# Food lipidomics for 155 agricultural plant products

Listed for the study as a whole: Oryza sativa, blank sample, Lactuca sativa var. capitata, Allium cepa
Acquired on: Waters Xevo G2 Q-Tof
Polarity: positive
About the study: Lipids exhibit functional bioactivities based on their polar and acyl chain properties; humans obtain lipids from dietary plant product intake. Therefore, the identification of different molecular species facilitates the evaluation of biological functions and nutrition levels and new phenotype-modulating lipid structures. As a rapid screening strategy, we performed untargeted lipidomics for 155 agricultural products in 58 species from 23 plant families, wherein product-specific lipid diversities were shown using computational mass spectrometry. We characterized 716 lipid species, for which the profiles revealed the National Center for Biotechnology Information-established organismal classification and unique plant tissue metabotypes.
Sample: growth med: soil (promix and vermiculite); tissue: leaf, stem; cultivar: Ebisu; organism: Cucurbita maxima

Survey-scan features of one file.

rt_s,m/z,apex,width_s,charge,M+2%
696,895.527,3.1e2,3,-,-
696,695.456,4.4e2,2,-,-
696,147.933,1.2e3,7,-,-
696,671.458,4.7e2,2,-,-
697,392.284,3.7e2,2,-,-
697,167.036,4.8e2,2,-,-
697,688.477,9.6e2,2,-,-
698,1113.994,1.1e3,2,-,-
698,986.935,9.2e2,2,-,-
698,872.565,6.4e2,2,-,-
698,392.290,6.4e2,4,-,-
698,190.956,5.4e2,2,-,-
698,169.136,3.1e2,1,-,-
698,536.436,4.0e2,4,-,-
698,1155.056,3.6e2,1,-,-
698,1026.962,5.0e2,3,-,-
698,894.547,4.5e2,3,-,-
698,690.478,5.9e2,1,-,-
698,749.789,5.5e2,2,-,-
698,1115.026,5.5e2,2,-,-
698,427.381,3.1e2,6,-,-
699,871.578,1.0e3,2,-,-
699,712.483,5.9e2,5,1,-
699,688.483,8.6e2,4,-,-
699,1025.966,7.6e2,2,-,-
699,789.644,7.4e2,2,-,-
699,279.163,5.0e2,4,-,-
700,149.932,1.1e3,5,-,-
700,1114.013,1.1e3,3,1,-
700,1027.911,4.2e2,2,-,-
700,1331.159,3.7e2,1,-,-
700,1076.861,3.3e2,1,-,-
701,1113.022,9.5e2,4,-,-
701,573.482,5.9e2,1,-,-
701,1090.015,3.4e2,1,-,-
701,1066.004,3.4e2,2,-,-
701,690.499,7.2e2,2,-,-
701,748.783,6.8e2,3,-,-
701,1112.837,6.8e2,2,-,-
701,1111.810,6.8e2,2,-,-
701,1111.848,5.3e2,3,-,-
701,893.542,4.5e2,5,-,-
701,1050.953,4.4e2,2,-,-
701,125.110,3.1e2,1,-,-
701,1112.999,1.4e3,8,-,-
701,986.933,8.0e2,3,-,-
701,129.105,5.6e2,10,-,-
701,167.038,5.0e2,3,-,-
701,693.447,4.3e2,2,1,-
701,1025.954,1.2e3,2,-,-
701,762.601,5.0e2,2,-,-
702,714.508,3.9e2,2,-,-
702,671.460,3.8e2,3,-,-
702,1064.982,1.7e3,5,-,-
702,789.657,3.2e2,5,-,-
703,778.546,3.6e2,3,-,-
703,985.966,5.8e2,5,-,-
703,1137.850,5.4e2,3,-,-
703,1330.207,3.6e2,4,-,-
703,894.535,3.4e2,5,-,-
703,749.689,3.3e2,4,-,-
703,209.081,3.2e2,5,-,-
704,1113.834,1.4e3,6,-,-
704,1111.829,1.3e3,4,-,-
704,392.283,5.2e2,2,-,-
704,536.434,3.4e2,2,-,-
704,985.922,6.1e2,2,-,-
704,756.539,3.5e2,2,-,-
704,790.657,3.4e2,6,-,-
704,1090.004,1.1e3,1,-,-
704,391.277,9.0e2,2,-,-
704,756.567,4.8e2,3,-,-
704,1092.018,4.3e2,3,-,-
704,573.488,3.4e2,2,-,-
705,972.935,1.5e3,7,-,-
705,1051.976,7.3e2,5,-,-
705,1066.000,4.9e2,2,-,-
705,171.149,4.6e2,2,-,-
705,199.167,3.6e2,2,-,-
705,1063.982,1.4e3,7,-,-
705,149.027,7.8e2,2,-,-
705,1137.794,5.4e2,1,-,-
705,1138.826,3.6e2,2,-,-
705,391.293,4.6e2,2,-,-
705,693.431,4.4e2,2,-,-
705,1064.998,1.2e3,2,-,-
705,1091.005,9.5e2,8,-,-
705,761.622,5.0e2,4,-,-
706,1112.998,4.4e2,2,-,-
706,188.959,1.2e3,3,-,-
706,972.966,5.0e2,3,-,-
706,973.942,8.1e2,9,-,-
706,688.493,6.4e2,2,-,-
706,1139.842,6.2e2,4,-,-
706,199.173,5.2e2,3,-,-
706,391.284,1.6e3,2,-,-
706,190.959,1.1e3,21,-,-
706,129.102,3.0e2,3,-,-
707,536.431,4.7e2,2,-,-
707,778.526,3.7e2,2,-,-
707,171.147,4.3e2,2,-,-
707,1138.849,4.3e2,5,-,-
707,1139.824,3.4e2,2,-,-
707,691.512,3.2e2,2,-,-
708,690.512,4.1e2,2,-,-
708,167.037,3.4e2,4,-,-
708,1112.799,3.2e2,1,-,-
708,778.519,4.1e2,1,-,-
708,1090.986,3.6e2,2,-,-
709,789.657,7.8e2,3,-,-
709,969.931,5.1e2,3,-,-
709,1137.841,4.2e2,2,-,-
709,973.932,4.9e2,3,-,-
709,241.203,3.4e2,6,-,-
709,149.932,1.2e3,20,-,-
709,968.926,8.8e2,2,-,-
709,169.133,3.4e2,6,-,-
710,968.942,7.5e2,4,1,-
710,279.160,3.9e2,8,-,-
710,894.533,3.1e2,3,-,-
710,790.652,4.0e2,2,-,-
711,968.918,6.2e2,2,-,-
711,688.505,4.7e2,2,-,-
711,147.929,6.7e2,2,-,-
711,712.479,3.2e2,5,-,-
711,171.150,6.1e2,5,-,-
712,714.507,3.2e2,4,-,-
712,688.477,7.7e2,3,-,-
712,762.622,4.0e2,7,-,-
712,1140.833,4.0e2,2,-,-
712,693.441,4.5e2,3,-,-
712,338.344,3.8e2,3,-,-
712,871.559,7.6e2,5,-,-
712,1017.834,4.5e2,2,-,-
712,1024.968,4.1e2,2,-,-
713,149.025,1.0e3,9,-,-
713,1016.854,6.6e2,3,-,-
713,1297.235,3.5e2,2,-,-
713,921.901,8.8e2,4,-,-
713,392.292,3.2e2,4,-,-
714,921.922,9.6e2,2,1,-
714,573.474,4.4e2,2,-,-
714,688.496,8.6e2,2,-,-
714,761.622,7.3e2,7,-,-
714,1017.863,5.4e2,4,-,-
714,1063.978,5.0e2,2,-,-
714,207.160,4.1e2,4,-,-
714,892.892,4.1e2,4,-,-
714,391.284,1.6e3,7,-,-
714,893.535,4.6e2,6,-,-
715,536.441,5.8e2,2,-,-
715,393.295,3.8e2,2,-,-
715,1017.883,3.6e2,2,-,-
715,1298.221,3.1e2,2,-,-
715,167.033,4.7e2,6,-,-
715,1016.865,3.3e2,4,-,-
716,918.901,5.0e2,2,-,-
716,790.641,3.0e2,3,-,-
716,147.933,1.3e3,3,-,-
716,762.610,5.6e2,2,-,-
716,195.123,3.6e2,2,-,-
716,892.533,3.5e2,3,-,-
716,789.651,5.3e2,3,-,-
716,826.829,4.7e2,3,-,-
716,1063.001,4.3e2,2,-,-
716,167.037,4.2e2,2,-,-
717,919.919,5.2e2,2,-,-
717,871.572,7.3e2,5,-,-
717,710.451,4.8e2,2,-,-
717,1063.964,4.2e2,2,-,-
717,756.536,4.0e2,3,-,-
717,892.910,3.3e2,5,-,-
717,129.103,4.3e2,6,-,-
717,149.022,9.0e2,2,-,-
717,689.495,4.8e2,3,-,-
717,536.429,3.4e2,4,1,-
718,170.130,1.3e3,22,-,-
718,1017.842,3.0e2,6,-,-
718,1062.978,6.0e2,1,1,-
718,918.915,4.7e2,3,-,-
718,827.829,4.1e2,3,-,-
719,188.959,9.2e2,5,-,-
719,920.922,5.3e2,1,-,-
719,921.911,5.3e2,1,-,-
719,171.150,5.1e2,1,-,-
719,713.494,5.0e2,2,-,-
719,209.084,3.1e2,2,-,-
719,712.474,4.3e2,4,-,-
719,338.342,3.9e2,2,-,-
719,1024.979,3.3e2,7,-,-
720,188.956,9.7e2,3,-,-
720,392.285,5.3e2,13,-,-
720,893.538,3.9e2,4,-,-
720,1017.860,3.3e2,2,-,-
720,919.917,3.9e2,3,-,-
720,778.530,3.1e2,1,-,-
720,689.477,5.3e2,2,-,-
720,198.162,3.0e2,4,-,-
721,1016.872,5.2e2,2,-,-
721,944.923,4.2e2,3,-,-
